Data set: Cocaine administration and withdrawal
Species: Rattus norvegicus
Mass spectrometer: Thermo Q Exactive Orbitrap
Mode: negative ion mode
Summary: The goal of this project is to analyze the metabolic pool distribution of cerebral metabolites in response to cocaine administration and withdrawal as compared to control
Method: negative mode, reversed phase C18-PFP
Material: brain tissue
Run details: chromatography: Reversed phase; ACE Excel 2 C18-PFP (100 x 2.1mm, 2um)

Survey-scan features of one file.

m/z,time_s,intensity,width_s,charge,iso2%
580.1,183,6.8e3,2,-,-
880.0,184,2.6e4,3,1,-
283.1,184,2.2e4,2,1,21
638.8,184,1.8e4,2,-,-
348.9,184,1.5e4,2,-,-
305.0,184,1.2e4,2,-,-
816.0,184,1.1e4,4,-,-
575.1,184,1.0e4,3,1,-
287.2,184,8.8e3,3,-,-
301.1,184,5.7e3,6,-,-
880.4,184,2.7e4,2,1,-
471.2,184,2.7e4,3,-,-
553.1,184,2.6e4,2,1,25
224.1,184,1.5e4,2,-,-
819.7,184,8.3e3,3,-,-
736.5,184,8.0e3,4,-,-
490.1,184,8.0e3,2,-,-
821.0,184,7.8e3,2,-,-
552.4,184,7.8e3,3,-,-
971.3,184,7.1e3,5,-,-
207.0,184,6.6e3,2,-,-
840.9,184,6.6e3,1,-,-
473.1,184,6.6e3,2,-,-
559.0,184,1.4e4,2,1,-
970.8,184,1.3e4,3,-,-
470.3,184,1.0e4,3,-,-
737.3,184,7.0e3,4,-,-
345.1,184,6.3e3,3,-,-
558.5,185,2.6e4,2,-,-
889.8,185,5.8e3,10,1,-
545.1,185,6.0e3,6,-,-
390.3,185,5.8e3,3,-,-
889.1,186,1.1e4,2,1,-
666.6,186,2.1e4,2,-,-
794.3,186,9.7e3,2,-,-
362.1,186,7.7e3,4,-,-
312.2,186,6.4e3,4,-,-
619.4,187,2.9e4,4,1,13
627.9,187,2.2e4,3,-,-
509.9,187,1.9e4,4,-,-
